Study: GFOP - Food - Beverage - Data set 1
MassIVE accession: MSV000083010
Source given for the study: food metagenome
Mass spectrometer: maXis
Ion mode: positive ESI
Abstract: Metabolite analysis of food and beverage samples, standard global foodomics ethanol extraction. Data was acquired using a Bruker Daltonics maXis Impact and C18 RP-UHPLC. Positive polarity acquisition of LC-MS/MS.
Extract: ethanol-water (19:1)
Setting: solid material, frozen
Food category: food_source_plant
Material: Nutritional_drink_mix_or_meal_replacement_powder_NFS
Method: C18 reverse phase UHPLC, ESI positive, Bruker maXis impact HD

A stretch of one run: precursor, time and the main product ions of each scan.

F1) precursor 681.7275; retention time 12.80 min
[117.0953,3%]
[133.0910,4%]
[144.0843,3%]
[175.1414,3%]
[395.2662,4%]
[410.2692,4%]
[438.2964,4%]
[438.8055,3%]
[453.8132,3%]
[467.3277,3%]
[489.3361,4%]
[496.3567,3%]
[511.3537,3%]
[519.8533,3%]
[547.3879,3%]
[563.3876,3%]
[598.4186,3%]
[678.8519,3%]
[679.0651,8%]
[679.2671,4%]
[679.4744,6%]
[681.7277,100%]

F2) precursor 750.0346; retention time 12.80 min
[117.0951,56%]
[175.1403,43%]
[186.1318,31%]
[403.2586,29%]
[490.3341,38%]
[505.3347,29%]
[525.3560,31%]
[555.3867,38%]
[563.3994,32%]
[599.4028,31%]
[621.4256,30%]
[679.4710,39%]
[714.4983,38%]
[714.7425,40%]
[746.2019,100%]
[746.5324,61%]
[746.8694,44%]
[747.5099,62%]
[747.7700,84%]
[748.0136,74%]
[748.2697,75%]
[748.5233,40%]

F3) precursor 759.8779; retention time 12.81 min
[117.0953,3%]
[389.2609,2%]
[409.2832,3%]
[431.2959,4%]
[433.2887,2%]
[438.3018,4%]
[447.3075,3%]
[460.3173,4%]
[460.8160,3%]
[467.3240,4%]
[489.3366,5%]
[496.3467,3%]
[505.3505,3%]
[518.3611,4%]
[525.3655,4%]
[554.3899,3%]
[679.4774,3%]
[723.5065,3%]
[737.5319,3%]
[740.2699,4%]
[740.5115,2%]
[759.8771,100%]

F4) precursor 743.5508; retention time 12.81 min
[117.0966,11%]
[175.1399,9%]
[380.2589,12%]
[389.2669,9%]
[409.2794,15%]
[438.3038,17%]
[447.3071,14%]
[467.3243,16%]
[496.3462,17%]
[505.3454,11%]
[525.3666,11%]
[554.3872,8%]
[563.3966,10%]
[621.4370,12%]
[679.4851,10%]
[737.5240,14%]
[740.0142,49%]
[740.2655,92%]
[740.5161,100%]
[740.7661,59%]
[741.0148,28%]
[741.2668,15%]

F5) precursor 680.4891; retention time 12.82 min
[117.0935,58%]
[175.1395,56%]
[373.2465,64%]
[389.2541,56%]
[409.2668,72%]
[410.2729,60%]
[424.2841,68%]
[432.2846,72%]
[440.2804,59%]
[468.3167,62%]
[475.3222,67%]
[489.3330,85%]
[512.3429,100%]
[525.3665,87%]
[526.3651,64%]
[591.4047,85%]
[591.9117,77%]
[599.4182,69%]
[605.4355,59%]
[641.4557,56%]
[678.4753,63%]
[678.8771,57%]

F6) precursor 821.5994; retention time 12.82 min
[99.0833,42%]
[115.0797,42%]
[117.0954,100%]
[157.1299,53%]
[409.2804,71%]
[410.2701,54%]
[438.3038,54%]
[439.2898,66%]
[447.3078,47%]
[467.3245,63%]
[468.3152,85%]
[496.3467,52%]
[497.3403,45%]
[505.3485,43%]
[526.3671,87%]
[555.3815,57%]
[584.4013,59%]
[621.4321,48%]
[679.4774,45%]
[737.5225,46%]
[795.5653,54%]
[797.5537,46%]

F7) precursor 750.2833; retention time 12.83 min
[115.0816,39%]
[117.0944,50%]
[133.0921,44%]
[157.1256,59%]
[175.1405,60%]
[389.2522,53%]
[402.2690,39%]
[432.2888,40%]
[467.3189,48%]
[491.3317,43%]
[505.3368,39%]
[526.3560,44%]
[548.3736,50%]
[571.3704,40%]
[635.4388,41%]
[723.5017,45%]
[746.2042,44%]
[746.5366,82%]
[747.5127,91%]
[747.7641,73%]
[748.0130,100%]
[748.2592,66%]

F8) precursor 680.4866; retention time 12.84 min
[117.0947,51%]
[166.0964,47%]
[373.2434,40%]
[380.2559,46%]
[409.2687,58%]
[409.7857,44%]
[425.2762,38%]
[438.2978,41%]
[446.3008,40%]
[467.3202,42%]
[475.3327,41%]
[496.3409,63%]
[496.8507,56%]
[525.3668,70%]
[527.3469,45%]
[584.4045,66%]
[585.3849,42%]
[599.4081,48%]
[613.4251,46%]
[672.4539,39%]
[678.2427,39%]
[678.8622,100%]

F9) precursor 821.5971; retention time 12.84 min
[117.0959,100%]
[157.1256,59%]
[175.1392,76%]
[389.2668,52%]
[409.2792,63%]
[410.2703,50%]
[438.3017,65%]
[439.2942,67%]
[467.3235,84%]
[468.3159,74%]
[496.3456,50%]
[497.3380,78%]
[525.3636,46%]
[526.3658,57%]
[555.3758,78%]
[563.3903,45%]
[584.4041,56%]
[621.4390,58%]
[679.4800,62%]
[737.5204,60%]
[739.5062,57%]
[797.5561,55%]

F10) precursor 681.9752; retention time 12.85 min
[117.0942,3%]
[175.1394,4%]
[409.2831,3%]
[417.2727,3%]
[438.2964,3%]
[447.2961,5%]
[455.9649,3%]
[467.3193,4%]
[489.3387,4%]
[496.3443,5%]
[505.3448,4%]
[525.3665,3%]
[533.3748,4%]
[547.3881,3%]
[554.8889,3%]
[556.3623,4%]
[614.4052,3%]
[641.4492,3%]
[672.4647,3%]
[678.8534,5%]
[679.4663,5%]
[681.9751,100%]

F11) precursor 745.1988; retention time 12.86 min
[117.0960,3%]
[351.2359,2%]
[380.2570,3%]
[389.2628,3%]
[409.2798,6%]
[438.2998,6%]
[438.8006,3%]
[447.3054,4%]
[467.3219,6%]
[467.8286,3%]
[496.3438,5%]
[496.8461,3%]
[505.3491,4%]
[525.3658,5%]
[525.8706,3%]
[554.3851,3%]
[554.8939,2%]
[563.3913,4%]
[621.4379,3%]
[679.4808,4%]
[737.5223,4%]
[745.1984,100%]

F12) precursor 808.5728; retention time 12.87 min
[117.0953,3%]
[175.1384,3%]
[417.2714,2%]
[417.7797,2%]
[446.2983,5%]
[447.2955,2%]
[475.3221,4%]
[496.8465,3%]
[504.3457,4%]
[525.3644,3%]
[533.3633,2%]
[562.3847,3%]
[591.4100,2%]
[620.4270,2%]
[621.4353,3%]
[679.4756,3%]
[795.5709,3%]
[806.0521,3%]
[806.3024,4%]
[806.5571,5%]
[806.8076,3%]
[808.5749,100%]

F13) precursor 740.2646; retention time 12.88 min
[117.0959,15%]
[175.1401,10%]
[380.2587,16%]
[389.2616,14%]
[409.2784,30%]
[409.7811,10%]
[438.3009,28%]
[438.8023,11%]
[447.3068,18%]
[467.3229,32%]
[467.8233,11%]
[496.3457,27%]
[496.8454,10%]
[505.3505,14%]
[525.3628,20%]
[554.3865,16%]
[563.3917,15%]
[583.4074,10%]
[621.4307,12%]
[679.4807,15%]
[737.5220,19%]
[740.2629,100%]

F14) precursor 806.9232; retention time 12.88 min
[117.0956,80%]
[157.1289,56%]
[175.1398,91%]
[186.1308,70%]
[388.2561,56%]
[389.2622,60%]
[417.7799,50%]
[438.3004,78%]
[446.2968,94%]
[467.3210,100%]
[475.3222,63%]
[496.3453,87%]
[504.3414,71%]
[525.3672,61%]
[533.3658,63%]
[562.3851,65%]
[591.4091,92%]
[621.4374,67%]
[679.4761,67%]
[737.5262,51%]
[759.5496,50%]
[795.5698,74%]

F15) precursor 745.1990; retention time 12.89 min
[380.2573,3%]
[389.2625,3%]
[409.2779,6%]
[409.7795,2%]
[438.3009,7%]
[447.3067,4%]
[467.3215,7%]
[467.8224,3%]
[496.3432,7%]
[496.8459,4%]
[505.3447,3%]
[525.3661,5%]
[525.8693,3%]
[554.3856,3%]
[554.8868,2%]
[563.3914,2%]
[583.4070,3%]
[621.4348,3%]
[679.4806,4%]
[737.5217,4%]
[738.5225,2%]
[745.1978,100%]

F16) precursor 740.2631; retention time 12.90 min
[186.1315,14%]
[380.2565,27%]
[389.2600,20%]
[409.2794,30%]
[409.7810,16%]
[438.3011,34%]
[438.8025,17%]
[447.3064,26%]
[467.3212,27%]
[467.8209,18%]
[496.3440,34%]
[496.8446,23%]
[505.3493,21%]
[525.3642,22%]
[525.8670,13%]
[554.3882,20%]
[563.3896,18%]
[583.4077,15%]
[621.4327,18%]
[679.4786,20%]
[737.5224,21%]
[740.2612,100%]

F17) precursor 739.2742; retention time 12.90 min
[117.0942,53%]
[175.1376,39%]
[186.1295,38%]
[233.1827,48%]
[380.2572,55%]
[389.2618,53%]
[409.2777,80%]
[409.7801,45%]
[438.3022,94%]
[447.3045,68%]
[467.3216,100%]
[467.8206,55%]
[496.3447,99%]
[496.8434,41%]
[505.3456,50%]
[525.3660,75%]
[525.8644,38%]
[554.3877,55%]
[563.3954,50%]
[621.4341,53%]
[679.4783,46%]
[737.5197,85%]

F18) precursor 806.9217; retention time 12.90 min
[117.0942,93%]
[175.1394,56%]
[186.1303,61%]
[389.2561,62%]
[405.2580,57%]
[417.2777,86%]
[438.2994,61%]
[446.2990,93%]
[447.3055,62%]
[467.3214,100%]
[475.3172,94%]
[496.3446,71%]
[504.3368,74%]
[505.3418,66%]
[533.3615,67%]
[591.4047,59%]
[620.4227,55%]
[621.4338,65%]
[679.4739,59%]
[737.5173,60%]
[753.5162,56%]
[795.5647,69%]

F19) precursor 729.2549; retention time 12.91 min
[115.0776,4%]
[117.0975,4%]
[133.0891,3%]
[175.1378,4%]
[233.1794,3%]
[389.2516,4%]
[417.2796,4%]
[468.3064,3%]
[475.3135,5%]
[482.3232,4%]
[533.3578,4%]
[540.3696,3%]
[563.3779,3%]
[592.4025,4%]
[725.5108,7%]
[725.7473,10%]
[725.8500,4%]
[726.0036,11%]
[726.2557,6%]
[726.5055,5%]
[726.7428,4%]
[729.2512,100%]

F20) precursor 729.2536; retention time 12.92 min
[99.0830,3%]
[108.0901,3%]
[117.0945,5%]
[166.0967,3%]
[175.1346,4%]
[461.3079,3%]
[468.3125,4%]
[490.3247,4%]
[504.3374,3%]
[556.3651,3%]
[569.3969,3%]
[614.4099,3%]
[714.7355,3%]
[714.9912,3%]
[725.4926,3%]
[725.7563,8%]
[725.8580,3%]
[725.9987,5%]
[726.1810,4%]
[726.2566,5%]
[726.5083,3%]
[729.2524,100%]

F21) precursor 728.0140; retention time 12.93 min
[108.0904,41%]
[117.0952,59%]
[157.1272,33%]
[175.1369,52%]
[233.1810,39%]
[432.2836,33%]
[475.3138,29%]
[497.3351,32%]
[504.3370,28%]
[533.3634,31%]
[548.3702,30%]
[621.4265,34%]
[679.4568,33%]
[707.7387,28%]
[725.4990,100%]
[725.6833,28%]
[725.7487,100%]
[725.8904,29%]
[726.0078,94%]
[726.1863,56%]
[726.2476,49%]
[726.5010,32%]

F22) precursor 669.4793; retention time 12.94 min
[117.0947,74%]
[305.1700,52%]
[351.2356,60%]
[380.2585,59%]
[389.2610,71%]
[409.2759,64%]
[418.2628,67%]
[438.3051,77%]
[441.2772,59%]
[447.2872,65%]
[467.3161,100%]
[467.8214,85%]
[476.3062,68%]
[496.3398,97%]
[505.3347,53%]
[563.3729,60%]
[583.9125,59%]
[592.4023,54%]
[621.4310,90%]
[639.4106,74%]
[641.9557,53%]
[650.4359,67%]

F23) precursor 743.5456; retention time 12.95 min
[380.2571,30%]
[389.2615,26%]
[409.2783,30%]
[438.3014,37%]
[438.7989,18%]
[447.3050,27%]
[467.3215,43%]
[467.8244,21%]
[496.3430,31%]
[496.8447,17%]
[505.3497,23%]
[525.3640,32%]
[554.3856,23%]
[563.3920,20%]
[621.4334,19%]
[679.4791,27%]
[737.5191,28%]
[740.0099,50%]
[740.2629,100%]
[740.5113,98%]
[740.7616,65%]
[741.0127,34%]

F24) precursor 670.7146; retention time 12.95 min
[117.0928,3%]
[144.0816,4%]
[186.1248,3%]
[349.1878,3%]
[380.2598,3%]
[389.2516,4%]
[407.2386,3%]
[409.2793,5%]
[433.2869,3%]
[447.3018,4%]
[467.3181,5%]
[467.8235,3%]
[496.3505,4%]
[505.3396,3%]
[505.8307,3%]
[525.3668,4%]
[554.3867,4%]
[563.3878,3%]
[592.3986,3%]
[612.4279,3%]
[621.4192,4%]
[670.7131,100%]

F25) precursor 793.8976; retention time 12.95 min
[117.0943,3%]
[175.1390,4%]
[233.1802,3%]
[380.2515,3%]
[409.2776,4%]
[438.2975,4%]
[453.3059,3%]
[467.3203,4%]
[482.3276,3%]
[496.3450,3%]
[505.3418,3%]
[511.3471,3%]
[511.8509,3%]
[525.3638,3%]
[563.3866,3%]
[569.3908,3%]
[679.4800,3%]
[737.5220,3%]
[744.8616,3%]
[745.1933,7%]
[745.5278,4%]
[793.8954,100%]

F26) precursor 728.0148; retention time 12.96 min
[115.0777,59%]
[117.0939,93%]
[175.1373,60%]
[432.2824,51%]
[439.2874,61%]
[447.3045,53%]
[468.3131,49%]
[475.3192,45%]
[482.3222,49%]
[491.3145,62%]
[511.3485,52%]
[533.3615,50%]
[549.3640,47%]
[562.3745,46%]
[570.3889,61%]
[628.4199,52%]
[725.4914,93%]
[725.6832,46%]
[725.7461,88%]
[725.8992,100%]
[725.9991,83%]
[726.0875,62%]

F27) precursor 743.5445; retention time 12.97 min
[117.0945,16%]
[380.2547,20%]
[389.2611,20%]
[409.2774,31%]
[409.7801,16%]
[438.2980,37%]
[447.3056,28%]
[467.3205,44%]
[467.8218,20%]
[496.3434,33%]
[505.3495,20%]
[525.3649,26%]
[554.3866,18%]
[563.3889,21%]
[621.4326,23%]
[679.4783,28%]
[737.5182,26%]
[740.0088,42%]
[740.2585,100%]
[740.5092,78%]
[740.7596,53%]
[741.0101,25%]

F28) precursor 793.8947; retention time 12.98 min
[117.0934,4%]
[175.1385,4%]
[313.2046,3%]
[389.2611,3%]
[409.2765,3%]
[424.2800,3%]
[438.2996,4%]
[453.3053,3%]
[467.3188,3%]
[482.3253,5%]
[496.3420,5%]
[505.3469,3%]
[511.3487,3%]
[525.3586,4%]
[540.3699,3%]
[569.3924,3%]
[621.4356,3%]
[679.4752,3%]
[744.8590,4%]
[745.1915,5%]
[745.5241,3%]
[793.8944,100%]

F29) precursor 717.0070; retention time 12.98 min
[117.0970,35%]
[133.0919,27%]
[186.1308,26%]
[388.2559,36%]
[409.2801,28%]
[417.2746,27%]
[425.2745,32%]
[439.7952,25%]
[446.2939,30%]
[461.3003,29%]
[533.3689,37%]
[548.3707,24%]
[563.3847,23%]
[577.3922,24%]
[578.3909,28%]
[650.4407,24%]
[681.4557,25%]
[714.4927,58%]
[714.7426,100%]
[714.9965,84%]
[715.2358,52%]
[715.4926,30%]

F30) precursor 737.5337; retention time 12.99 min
[115.0780,46%]
[117.0941,51%]
[175.1401,50%]
[351.2337,50%]
[380.2567,67%]
[389.2605,53%]
[409.2779,87%]
[409.7795,49%]
[438.2995,87%]
[447.3045,71%]
[467.3224,100%]
[467.8198,57%]
[496.3430,81%]
[496.8477,43%]
[505.3511,54%]
[525.3671,71%]
[525.8652,44%]
[554.3890,50%]
[583.4076,54%]
[621.4321,59%]
[679.4747,48%]
[718.4919,52%]
